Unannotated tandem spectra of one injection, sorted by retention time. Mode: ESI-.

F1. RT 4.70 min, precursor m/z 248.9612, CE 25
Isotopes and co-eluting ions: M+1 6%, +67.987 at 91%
112.9849 | 1.00 / 180.9120 | 0.14 / 180.9236 | 0.08

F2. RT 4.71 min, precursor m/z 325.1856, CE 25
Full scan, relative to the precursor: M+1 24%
104.9535 | 0.07 / 126.9047 | 0.06 / 146.9608 | 0.09 / 174.9562 | 0.13 / 176.9854 | 0.04 / 188.9495 | 0.08 / 188.9890 | 0.06 / 189.0077 | 0.33
279.8587 | 0.06 / 325.1840 | 1.00

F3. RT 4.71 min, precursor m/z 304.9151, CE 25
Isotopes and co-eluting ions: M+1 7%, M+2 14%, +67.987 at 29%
146.9607 | 0.17 / 174.9558 | 1.00 / 304.9151 | 0.04

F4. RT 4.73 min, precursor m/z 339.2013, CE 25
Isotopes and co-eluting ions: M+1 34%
106.0935 | 0.05 / 134.9762 | 0.07 / 158.9290 | 0.08 / 174.9564 | 0.06 / 177.9399 | 0.05 / 202.9651 | 0.08 / 271.0537 | 0.05 / 288.9022 | 0.13
339.2007 | 1.00

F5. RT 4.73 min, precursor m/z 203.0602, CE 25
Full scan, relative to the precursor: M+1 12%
114.9377 | 0.07 / 118.9653 | 0.08 / 156.9988 | 0.04 / 161.0129 | 1.00 / 203.0605 | 0.24

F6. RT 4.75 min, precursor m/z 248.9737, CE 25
112.9849 | 1.00 / 180.9119 | 0.13 / 180.9229 | 0.07 / 248.9739 | 0.72

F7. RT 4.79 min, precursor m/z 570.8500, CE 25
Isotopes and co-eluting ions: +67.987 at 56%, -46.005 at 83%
112.9844 | 0.08 / 174.9414 | 0.07 / 174.9551 | 0.37 / 214.9855 | 0.15 / 304.9145 | 1.00 / 365.1899 | 0.08 / 434.8739 | 0.41

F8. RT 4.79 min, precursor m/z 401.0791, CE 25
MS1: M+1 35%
112.9850 | 1.00 / 174.9565 | 0.16 / 214.8921 | 0.22 / 248.9064 | 0.19 / 264.8759 | 0.19 / 264.9399 | 0.19 / 313.0973 | 0.15 / 331.1101 | 0.60
336.0493 | 0.10 / 357.0905 | 0.30

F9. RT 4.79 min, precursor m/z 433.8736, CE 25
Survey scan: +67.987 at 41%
174.9564 | 1.00 / 214.0444 | 0.77 / 301.9478 | 0.28

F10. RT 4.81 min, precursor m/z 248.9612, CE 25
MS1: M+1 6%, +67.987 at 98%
112.9849 | 1.00 / 180.9119 | 0.13 / 180.9232 | 0.07

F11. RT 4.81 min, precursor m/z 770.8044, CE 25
112.9847 | 1.00 / 174.9565 | 0.63 / 213.0115 | 0.56 / 213.8585 | 0.99 / 213.8816 | 0.99 / 275.8143 | 0.59

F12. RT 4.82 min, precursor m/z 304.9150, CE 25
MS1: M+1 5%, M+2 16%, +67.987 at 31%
146.9606 | 0.17 / 174.9558 | 1.00

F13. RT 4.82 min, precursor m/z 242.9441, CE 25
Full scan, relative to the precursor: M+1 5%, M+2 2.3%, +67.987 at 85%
146.9607 | 0.25 / 174.9558 | 1.00

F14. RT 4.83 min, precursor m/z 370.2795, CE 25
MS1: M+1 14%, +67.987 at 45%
164.0230 | 0.28 / 164.9278 | 0.30 / 165.9470 | 0.41 / 166.9245 | 1.00 / 174.9562 | 0.78 / 213.8560 | 0.89 / 301.9028 | 0.53 / 323.7982 | 0.26

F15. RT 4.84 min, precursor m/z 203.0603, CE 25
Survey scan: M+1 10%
114.9380 | 0.07 / 118.9657 | 0.08 / 156.9988 | 0.05 / 158.9969 | 0.04 / 161.0129 | 1.00 / 203.0604 | 0.23

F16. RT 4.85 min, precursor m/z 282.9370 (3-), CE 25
77.4552 | 0.07 / 146.9607 | 1.00 / 152.9784 | 0.17 / 164.5765 | 0.08 / 174.9559 | 0.15 / 207.3987 | 0.08 / 210.1148 | 0.08 / 214.9498 | 0.27
254.9137 | 0.10 / 659.7337 | 0.10

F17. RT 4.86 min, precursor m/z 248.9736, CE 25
112.9849 | 1.00 / 180.9120 | 0.15 / 180.9234 | 0.07 / 248.9739 | 0.75

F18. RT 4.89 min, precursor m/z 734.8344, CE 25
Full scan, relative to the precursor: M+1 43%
112.9848 | 1.00 / 129.0845 | 0.46 / 174.9557 | 0.72 / 217.9147 | 0.73 / 242.9440 | 0.97

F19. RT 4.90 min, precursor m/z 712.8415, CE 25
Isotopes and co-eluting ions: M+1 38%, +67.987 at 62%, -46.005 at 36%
112.9858 | 0.12 / 174.9558 | 0.16 / 216.9221 | 0.14 / 242.9443 | 0.12 / 304.9149 | 1.00 / 372.9039 | 0.13 / 500.6945 | 0.09 / 532.9691 | 0.10
548.9767 | 0.09 / 612.9135 | 0.09

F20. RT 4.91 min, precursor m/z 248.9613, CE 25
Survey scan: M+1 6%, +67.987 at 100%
112.9849 | 1.00 / 180.9118 | 0.13 / 180.9228 | 0.08

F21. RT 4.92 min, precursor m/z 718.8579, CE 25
104.9395 | 0.22 / 112.9852 | 0.49 / 174.9564 | 0.95 / 242.9433 | 1.00 / 310.9343 | 0.45 / 378.9199 | 0.44 / 446.8493 | 0.43 / 634.7718 | 0.27

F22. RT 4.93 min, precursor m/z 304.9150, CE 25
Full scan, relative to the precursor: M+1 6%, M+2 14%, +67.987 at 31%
146.9607 | 0.16 / 174.9558 | 1.00

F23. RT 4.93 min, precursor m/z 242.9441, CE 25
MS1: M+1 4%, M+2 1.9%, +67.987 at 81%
146.9607 | 0.28 / 174.9558 | 1.00

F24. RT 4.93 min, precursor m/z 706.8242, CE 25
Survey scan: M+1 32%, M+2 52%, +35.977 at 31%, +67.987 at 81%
112.9847 | 0.34 / 174.9559 | 0.34 / 197.1747 | 0.18 / 203.1636 | 0.19 / 304.9163 | 1.00 / 434.8727 | 0.70 / 444.7586 | 0.20

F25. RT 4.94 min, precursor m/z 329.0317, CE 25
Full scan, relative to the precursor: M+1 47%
90.9329 | 0.48 / 146.9227 | 0.70 / 146.9603 | 0.13 / 174.9557 | 1.00 / 192.9308 | 0.34 / 197.0607 | 0.64 / 213.7950 | 0.28 / 241.0505 | 0.64
282.8557 | 0.21 / 285.0427 | 0.35

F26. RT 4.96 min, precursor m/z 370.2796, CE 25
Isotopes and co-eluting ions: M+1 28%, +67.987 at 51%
166.9241 | 1.00 / 174.9564 | 0.81 / 217.9175 | 0.40

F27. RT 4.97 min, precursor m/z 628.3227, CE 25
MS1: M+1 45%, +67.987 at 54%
112.9852 | 0.10 / 288.9382 | 0.14 / 366.8012 | 0.06 / 492.3473 | 1.00 / 520.9382 | 0.06 / 560.3392 | 0.14

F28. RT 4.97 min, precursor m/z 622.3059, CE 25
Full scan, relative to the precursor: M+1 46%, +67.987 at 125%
112.9850 | 0.05 / 174.9565 | 0.06 / 196.0381 | 0.04 / 214.9881 | 0.07 / 223.9636 | 0.05 / 225.9801 | 0.04 / 304.9135 | 0.07 / 492.3480 | 0.28
622.3063 | 1.00

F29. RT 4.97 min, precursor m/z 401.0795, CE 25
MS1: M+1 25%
112.9850 | 1.00 / 180.9735 | 0.16 / 196.9833 | 0.12 / 215.8439 | 0.21 / 248.9050 | 0.16 / 264.8750 | 0.19 / 264.9403 | 0.21 / 313.0993 | 0.23
331.1109 | 0.47 / 357.0885 | 0.49

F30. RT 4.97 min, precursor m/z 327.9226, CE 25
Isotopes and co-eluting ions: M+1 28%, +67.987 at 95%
134.0803 | 0.05 / 147.9403 | 0.05 / 162.8952 | 0.07 / 163.8332 | 0.06 / 174.9559 | 0.08 / 191.9464 | 1.00 / 281.8542 | 0.09

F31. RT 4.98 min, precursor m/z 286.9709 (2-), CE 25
112.9856 | 0.10 / 150.9469 | 0.11 / 156.8962 | 0.12 / 172.9762 | 0.12 / 174.9557 | 0.12 / 213.6987 | 0.26 / 218.9491 | 0.12 / 218.9592 | 0.11
218.9825 | 1.00 / 314.4039 | 0.10

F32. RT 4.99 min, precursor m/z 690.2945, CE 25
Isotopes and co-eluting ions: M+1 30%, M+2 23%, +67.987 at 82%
112.9846 | 0.09 / 129.9753 | 0.06 / 170.1089 | 0.07 / 174.9554 | 0.17 / 216.9816 | 0.07 / 347.9969 | 0.05 / 409.0832 | 0.06 / 492.3471 | 0.06
606.4830 | 0.06 / 622.3064 | 1.00

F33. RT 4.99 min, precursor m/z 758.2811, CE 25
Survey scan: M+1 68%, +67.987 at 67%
102.9564 | 0.14 / 112.9851 | 0.23 / 118.0053 | 0.13 / 174.9567 | 0.24 / 191.9235 | 0.12 / 226.1308 | 0.13 / 613.4835 | 0.13 / 622.3061 | 1.00

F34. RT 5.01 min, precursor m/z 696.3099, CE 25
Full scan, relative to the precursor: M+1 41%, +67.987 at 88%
80.9285 | 0.07 / 112.9850 | 0.27 / 174.9572 | 0.11 / 215.9155 | 0.09 / 215.9353 | 0.07 / 288.9385 | 0.09 / 324.2868 | 0.07 / 492.3481 | 1.00
558.9803 | 0.07 / 560.3336 | 0.25

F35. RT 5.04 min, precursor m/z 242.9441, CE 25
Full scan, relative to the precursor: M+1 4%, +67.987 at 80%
146.9608 | 0.28 / 174.9559 | 1.00

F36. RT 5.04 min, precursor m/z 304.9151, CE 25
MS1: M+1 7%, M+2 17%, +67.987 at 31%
146.9607 | 0.18 / 174.9559 | 1.00

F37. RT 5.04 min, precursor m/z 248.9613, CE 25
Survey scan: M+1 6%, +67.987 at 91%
112.9849 | 1.00 / 180.9120 | 0.13 / 180.9235 | 0.08

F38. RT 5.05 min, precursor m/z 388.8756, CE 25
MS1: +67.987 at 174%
88.0257 | 0.08 / 174.9557 | 1.00 / 184.9495 | 0.12 / 196.7909 | 0.10 / 217.9178 | 0.11 / 252.9117 | 0.15 / 286.3343 | 0.10

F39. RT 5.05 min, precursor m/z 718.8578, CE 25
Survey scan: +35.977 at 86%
102.9563 | 0.27 / 112.9851 | 0.56 / 174.9559 | 0.60 / 213.8955 | 0.40 / 213.9176 | 0.43 / 242.9444 | 1.00 / 304.9160 | 0.40 / 310.9328 | 0.50
378.8635 | 0.31 / 378.9211 | 0.34

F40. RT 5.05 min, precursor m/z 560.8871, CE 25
164.9262 | 0.09 / 174.9555 | 0.16 / 214.1676 | 0.21 / 278.9139 | 0.15 / 288.9370 | 0.41 / 492.3479 | 0.19 / 493.3511 | 1.00 / 548.5461 | 0.08

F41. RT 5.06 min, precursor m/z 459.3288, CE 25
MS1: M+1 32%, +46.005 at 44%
102.9555 | 0.04 / 155.0265 | 0.04 / 174.9567 | 0.12 / 254.9217 | 0.09 / 296.1701 | 0.05 / 402.2907 | 0.05 / 459.3287 | 1.00

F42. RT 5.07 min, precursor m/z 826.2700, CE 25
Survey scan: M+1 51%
112.9850 | 0.29 / 174.9557 | 0.45 / 237.0501 | 0.25 / 433.9001 | 0.25 / 562.6743 | 0.29 / 622.3065 | 1.00 / 635.4938 | 0.26

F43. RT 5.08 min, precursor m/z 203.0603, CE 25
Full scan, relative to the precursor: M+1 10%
114.9379 | 0.07 / 118.9656 | 0.10 / 156.9990 | 0.05 / 158.9979 | 0.05 / 161.0129 | 1.00 / 203.0604 | 0.25

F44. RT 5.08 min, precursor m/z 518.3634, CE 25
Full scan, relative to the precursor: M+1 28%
174.9564 | 0.15 / 196.0382 | 0.26 / 213.8474 | 0.28 / 213.8689 | 0.12 / 304.9171 | 0.11 / 314.9126 | 0.10 / 518.3625 | 1.00

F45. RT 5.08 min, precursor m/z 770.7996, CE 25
112.9851 | 1.00 / 143.8348 | 0.48 / 152.9282 | 0.44 / 301.9481 | 0.46 / 304.9126 | 0.63 / 358.1504 | 0.44 / 362.6958 | 0.44 / 373.3993 | 0.59
546.8301 | 0.55

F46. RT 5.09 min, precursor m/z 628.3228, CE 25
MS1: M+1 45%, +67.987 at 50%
112.9848 | 0.12 / 155.8270 | 0.09 / 278.9167 | 0.11 / 283.9492 | 0.09 / 288.9377 | 0.24 / 305.0829 | 0.10 / 356.9275 | 0.12 / 492.3495 | 1.00
560.3415 | 0.11 / 619.3943 | 0.10

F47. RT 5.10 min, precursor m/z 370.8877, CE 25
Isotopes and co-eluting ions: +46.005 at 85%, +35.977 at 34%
102.8726 | 0.10 / 166.9241 | 1.00 / 174.9553 | 0.55 / 175.9112 | 0.11 / 234.9120 | 0.20 / 301.9074 | 0.14 / 326.2581 | 0.11

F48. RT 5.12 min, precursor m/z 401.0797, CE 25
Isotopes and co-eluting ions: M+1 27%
112.9850 | 1.00 / 174.9556 | 0.15 / 180.9728 | 0.34 / 216.9876 | 0.18 / 248.9066 | 0.22 / 264.8758 | 0.20 / 264.9396 | 0.17 / 313.0987 | 0.28
331.1101 | 0.50 / 357.0878 | 0.58

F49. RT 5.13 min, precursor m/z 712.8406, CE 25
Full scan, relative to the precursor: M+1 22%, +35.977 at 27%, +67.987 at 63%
112.9849 | 0.16 / 174.9567 | 0.19 / 241.2860 | 0.08 / 304.9156 | 1.00 / 710.3255 | 0.09

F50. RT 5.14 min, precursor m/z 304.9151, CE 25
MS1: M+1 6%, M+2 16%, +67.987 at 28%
146.9608 | 0.17 / 174.9559 | 1.00

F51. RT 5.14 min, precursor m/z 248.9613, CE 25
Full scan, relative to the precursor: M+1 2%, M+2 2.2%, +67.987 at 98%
112.9849 | 1.00 / 180.9118 | 0.12 / 180.9230 | 0.07

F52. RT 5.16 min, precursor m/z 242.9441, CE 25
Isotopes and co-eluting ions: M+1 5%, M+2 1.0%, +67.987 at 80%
146.9607 | 0.26 / 174.9558 | 1.00

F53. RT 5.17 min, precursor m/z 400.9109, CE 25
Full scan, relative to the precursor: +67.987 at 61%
112.9851 | 1.00 / 180.9733 | 0.18 / 213.7661 | 0.23 / 248.9066 | 0.33 / 264.8754 | 0.24 / 264.9396 | 0.31 / 313.1005 | 0.29 / 331.1103 | 0.83
333.0022 | 0.17 / 357.0894 | 0.55

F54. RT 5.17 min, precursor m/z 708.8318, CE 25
112.9852 | 1.00 / 141.1038 | 0.55 / 174.9562 | 0.67 / 222.8893 | 0.56 / 242.9456 | 0.72

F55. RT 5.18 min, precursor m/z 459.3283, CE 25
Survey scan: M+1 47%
112.9856 | 0.05 / 125.8944 | 0.05 / 147.9129 | 0.05 / 174.9557 | 0.11 / 254.9230 | 0.10 / 269.7163 | 0.06 / 300.7879 | 0.06 / 322.9075 | 0.07
459.3293 | 1.00

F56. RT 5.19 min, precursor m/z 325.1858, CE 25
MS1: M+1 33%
75.8780 | 0.04 / 104.9536 | 0.08 / 126.9051 | 0.10 / 146.9611 | 0.08 / 164.7974 | 0.05 / 174.9562 | 0.15 / 189.0074 | 0.33 / 256.8659 | 0.06
279.8582 | 0.09 / 325.1845 | 1.00

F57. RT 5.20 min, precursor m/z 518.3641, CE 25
83.9771 | 0.08 / 83.9950 | 0.09 / 174.9556 | 0.22 / 196.0384 | 0.09 / 501.9594 | 0.09 / 518.3636 | 1.00

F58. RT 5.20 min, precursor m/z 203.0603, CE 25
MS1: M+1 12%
114.9377 | 0.07 / 118.9655 | 0.10 / 156.9996 | 0.06 / 158.9975 | 0.04 / 161.0129 | 1.00 / 184.9505 | 0.04 / 203.0605 | 0.22

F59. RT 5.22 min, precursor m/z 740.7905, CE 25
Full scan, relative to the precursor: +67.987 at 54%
112.9848 | 1.00 / 138.8353 | 0.44 / 141.1042 | 0.41 / 154.8020 | 0.41 / 198.1741 | 0.43 / 400.8516 | 0.44 / 544.2552 | 0.43 / 672.2817 | 0.45

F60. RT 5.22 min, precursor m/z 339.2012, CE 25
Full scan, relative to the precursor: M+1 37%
112.9851 | 0.09 / 158.9290 | 0.11 / 202.9646 | 0.10 / 213.8817 | 0.17 / 270.8871 | 0.10 / 288.9033 | 0.11 / 339.2007 | 1.00

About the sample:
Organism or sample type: Homo sapiens
MS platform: ABI Sciex 6600 TripleTOF
Run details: material: Cultured cells; strain: PLC/PRF/5 (PLC) hepatocellular carcinoma cell line; genotype: circLARP2 knockout; chromatography: HILIC; ACQUITY UPLC BEH Amide (100 x 2.1mm,1.7um)
Project: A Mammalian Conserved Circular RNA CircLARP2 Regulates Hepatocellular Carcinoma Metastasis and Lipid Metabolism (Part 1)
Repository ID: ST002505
